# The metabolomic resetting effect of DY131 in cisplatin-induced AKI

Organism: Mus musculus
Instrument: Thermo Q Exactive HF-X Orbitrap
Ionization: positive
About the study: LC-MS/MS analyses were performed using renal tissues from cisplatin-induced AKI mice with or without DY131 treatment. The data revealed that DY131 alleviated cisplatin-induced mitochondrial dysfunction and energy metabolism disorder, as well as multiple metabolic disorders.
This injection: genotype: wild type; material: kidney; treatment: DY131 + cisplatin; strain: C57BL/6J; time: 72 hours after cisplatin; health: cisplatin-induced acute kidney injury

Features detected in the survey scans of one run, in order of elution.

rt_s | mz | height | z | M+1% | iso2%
665 | 184.1 | 1.1e4 | - | - | -
665 | 265.1 | 1.1e4 | - | - | -
665 | 686.2 | 5.6e3 | - | - | -
666 | 208.2 | 2.1e5 | - | - | -
666 | 310.2 | 5.7e4 | - | - | -
666 | 182.1 | 3.6e4 | - | - | -
666 | 85.1 | 2.7e4 | - | - | -
666 | 160.1 | 8.2e3 | - | - | -
666 | 72.1 | 6.5e3 | - | - | -
667 | 141.1 | 3.9e4 | - | - | -
667 | 289.3 | 3.4e4 | - | - | -
667 | 294.2 | 1.1e4 | - | - | -
667 | 703.6 | 7.4e3 | - | - | -
667 | 248.1 | 6.8e3 | - | - | -
668 | 194.2 | 1.3e5 | - | - | -
668 | 236.1 | 2.8e4 | - | - | -
669 | 95.1 | 4.9e4 | - | - | -
670 | 167.2 | 7.7e4 | - | - | -
670 | 224.2 | 2.3e4 | - | - | -
670 | 161.1 | 1.2e4 | - | - | -
670 | 203.0 | 9.3e3 | - | - | -
671 | 241.1 | 1.2e4 | - | - | -
671 | 197.0 | 1.1e4 | - | - | -
671 | 524.4 | 8.5e3 | - | - | -
672 | 137.0 | 3.7e5 | - | - | -
672 | 269.1 | 3.2e4 | - | - | -
672 | 184.1 | 1.3e4 | - | - | -
673 | 759.6 | 1.1e4 | - | - | -
673 | 351.2 | 8.3e3 | - | - | -
673 | 292.2 | 6.7e3 | - | - | -
674 | 212.2 | 1.4e5 | - | - | -
674 | 236.1 | 2.6e4 | - | - | -
674 | 322.1 | 1.1e4 | - | - | -
674 | 352.3 | 9.0e3 | - | - | -
675 | 113.1 | 8.5e4 | - | - | -
675 | 95.1 | 5.5e4 | - | - | -
675 | 164.1 | 1.4e4 | - | - | -
675 | 496.3 | 1.3e4 | - | - | -
676 | 792.6 | 2.1e4 | 1 | 66 | -
676 | 198.2 | 1.3e4 | - | - | -
676 | 432.2 | 9.4e3 | - | - | -
676 | 217.1 | 7.5e3 | - | - | -
677 | 169.1 | 2.2e5 | - | - | -
678 | 208.2 | 1.9e5 | - | - | -
678 | 222.1 | 3.3e4 | - | - | -
678 | 85.1 | 3.0e4 | - | - | -
678 | 200.1 | 1.3e4 | - | - | -
678 | 233.9 | 9.7e3 | - | - | -
678 | 417.2 | 7.4e3 | - | - | -
679 | 124.1 | 7.2e4 | - | - | -
679 | 236.1 | 3.0e4 | - | - | -
679 | 304.1 | 7.5e3 | - | - | -
679 | 381.2 | 6.8e3 | - | - | -
680 | 137.0 | 3.5e5 | - | - | -
680 | 226.2 | 1.3e5 | - | - | -
680 | 187.1 | 5.8e4 | - | - | -
680 | 239.1 | 2.4e4 | - | - | -
680 | 196.2 | 9.6e3 | - | - | -
680 | 784.6 | 9.0e3 | - | - | -
680 | 189.1 | 5.0e3 | - | - | -
681 | 806.6 | 2.7e4 | 1 | 56 | -
681 | 760.6 | 1.2e4 | - | - | -
681 | 783.6 | 9.7e3 | - | - | -
681 | 265.1 | 9.7e3 | - | - | -
682 | 199.2 | 5.1e4 | - | - | -
682 | 257.3 | 1.2e4 | - | - | -
682 | 72.1 | 7.4e3 | - | - | -
683 | 85.1 | 3.0e4 | - | - | -
683 | 224.2 | 2.4e4 | - | - | -
683 | 91.1 | 1.7e4 | - | - | -
683 | 121.1 | 1.7e4 | - | - | -
683 | 161.1 | 1.1e4 | - | - | -
683 | 433.3 | 9.9e3 | - | - | -
683 | 302.1 | 7.9e3 | - | - | -
683 | 758.6 | 2.3e4 | - | - | -
683 | 298.2 | 9.0e3 | - | - | -
683 | 524.4 | 8.5e3 | - | - | -
683 | 295.1 | 8.5e3 | - | - | -
683 | 734.6 | 8.1e3 | - | - | -
683 | 703.6 | 6.8e3 | - | - | -
683 | 278.1 | 6.5e3 | - | - | -
683 | 686.2 | 6.2e3 | - | - | -
684 | 137.0 | 3.6e5 | - | - | -
684 | 124.1 | 7.1e4 | - | - | -
684 | 243.1 | 4.8e4 | - | - | -
684 | 782.6 | 2.2e4 | - | - | -
684 | 338.1 | 1.1e4 | - | - | -
685 | 187.1 | 5.3e4 | - | - | -
685 | 768.6 | 8.0e3 | - | - | -
685 | 365.1 | 6.4e3 | - | - | -
686 | 288.3 | 1.9e5 | - | - | -
686 | 199.2 | 4.3e4 | - | - | -
687 | 226.2 | 1.2e5 | - | - | -
687 | 113.1 | 8.8e4 | - | - | -
687 | 216.1 | 6.9e3 | - | - | -
688 | 256.3 | 6.9e4 | 1 | 17 | -
688 | 538.2 | 9.4e3 | - | - | -
688 | 214.1 | 7.6e3 | - | - | -
688 | 260.2 | 7.1e3 | - | - | -
689 | 169.1 | 2.1e5 | - | - | -
690 | 412.2 | 7.9e3 | - | - | -
691 | 106.1 | 2.7e4 | - | - | -
691 | 257.3 | 1.6e4 | - | - | -
691 | 225.2 | 1.4e4 | - | - | -
691 | 223.1 | 9.4e3 | - | - | -
692 | 304.1 | 7.8e3 | - | - | -
692 | 808.6 | 7.4e3 | - | - | -
693 | 288.3 | 1.9e5 | - | - | -
693 | 194.2 | 1.2e5 | - | - | -
693 | 228.2 | 5.1e4 | - | - | -
694 | 124.1 | 7.7e4 | - | - | -
694 | 182.1 | 3.3e4 | - | - | -
694 | 214.1 | 1.0e4 | - | - | -
694 | 161.1 | 9.8e3 | - | - | -
694 | 685.2 | 8.0e3 | - | - | -
695 | 198.2 | 1.2e4 | - | - | -
695 | 176.1 | 7.1e3 | - | - | -
695 | 234.2 | 6.3e3 | - | - | -
696 | 85.1 | 3.2e4 | - | - | -
696 | 292.2 | 7.1e3 | - | - | -
698 | 766.5 | 6.7e3 | - | - | -
699 | 169.1 | 2.0e5 | - | - | -
699 | 256.3 | 6.8e4 | - | - | -
700 | 225.1 | 1.7e4 | - | - | -
700 | 184.1 | 1.3e4 | - | - | -
700 | 206.1 | 1.3e4 | - | - | -
700 | 381.2 | 8.8e3 | - | - | -
700 | 223.1 | 8.2e3 | - | - | -
701 | 233.9 | 9.0e3 | - | - | -
701 | 295.1 | 6.9e3 | - | - | -
702 | 74.1 | 1.1e5 | - | - | -
702 | 296.2 | 6.9e3 | - | - | -
703 | 359.1 | 5.9e3 | - | - | -
704 | 257.3 | 1.6e4 | - | - | -
704 | 612.2 | 7.6e3 | - | - | -
705 | 85.1 | 2.8e4 | - | - | -
705 | 192.1 | 6.0e3 | - | - | -
707 | 137.0 | 2.3e5 | - | - | -
707 | 236.1 | 2.5e4 | - | - | -
708 | 187.1 | 5.3e4 | - | - | -
708 | 198.1 | 1.2e4 | - | - | -
708 | 304.1 | 8.2e3 | - | - | -
708 | 251.0 | 6.9e3 | - | - | -
709 | 432.2 | 7.0e3 | - | - | -
710 | 217.1 | 7.0e3 | - | - | -
711 | 313.2 | 7.3e3 | - | - | -
712 | 288.3 | 1.9e5 | - | - | -
712 | 196.1 | 9.7e3 | - | - | -
712 | 354.3 | 7.3e3 | - | - | -
712 | 351.2 | 7.1e3 | - | - | -
713 | 208.2 | 1.9e5 | - | - | -
714 | 161.1 | 8.1e3 | - | - | -
714 | 76.0 | 6.0e3 | - | - | -
718 | 137.0 | 1.9e5 | - | - | -
